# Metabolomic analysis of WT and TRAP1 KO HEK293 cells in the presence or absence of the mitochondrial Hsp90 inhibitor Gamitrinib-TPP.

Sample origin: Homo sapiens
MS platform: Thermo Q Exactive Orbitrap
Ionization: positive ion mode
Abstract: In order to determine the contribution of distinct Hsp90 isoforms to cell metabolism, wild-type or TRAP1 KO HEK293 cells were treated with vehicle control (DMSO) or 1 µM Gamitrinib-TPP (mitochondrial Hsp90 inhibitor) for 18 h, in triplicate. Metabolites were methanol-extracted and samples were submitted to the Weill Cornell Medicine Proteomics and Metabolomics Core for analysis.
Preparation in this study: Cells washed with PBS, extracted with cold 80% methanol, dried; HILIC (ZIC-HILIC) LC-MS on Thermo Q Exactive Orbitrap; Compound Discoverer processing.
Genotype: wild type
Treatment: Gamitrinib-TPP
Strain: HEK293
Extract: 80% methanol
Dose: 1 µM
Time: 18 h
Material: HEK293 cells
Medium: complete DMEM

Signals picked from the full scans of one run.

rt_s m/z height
758 450.018 1.9e5
758 367.117 1.9e5
758 652.053 1.1e5
758 164.930 5.1e4
758 646.044 2.8e4
758 239.149 2.2e4
758 410.123 2.0e4
758 426.991 2.0e4
758 323.109 1.8e4
759 353.984 8.6e4
759 438.172 3.4e4
759 381.150 3.0e4
759 411.161 2.9e4
759 394.128 2.6e4
759 140.071 1.8e4
759 206.055 1.8e4
760 247.094 1.4e5
760 379.128 1.3e5
760 332.002 5.5e4
760 499.116 5.0e4
760 288.065 2.8e4
760 728.048 2.5e4
760 349.054 2.1e4
760 471.935 2.1e4
760 129.054 1.7e4
761 144.066 2.5e5
761 243.074 1.6e5
761 126.055 1.0e5
761 706.065 9.9e4
761 233.042 7.4e4
761 265.056 1.9e4
761 162.112 1.8e4
763 168.066 1.9e5
763 551.901 3.5e4
763 160.043 2.7e4
763 182.045 2.7e4
763 469.106 2.3e4
763 127.039 2.1e4
763 133.061 2.0e4
763 176.055 1.7e4
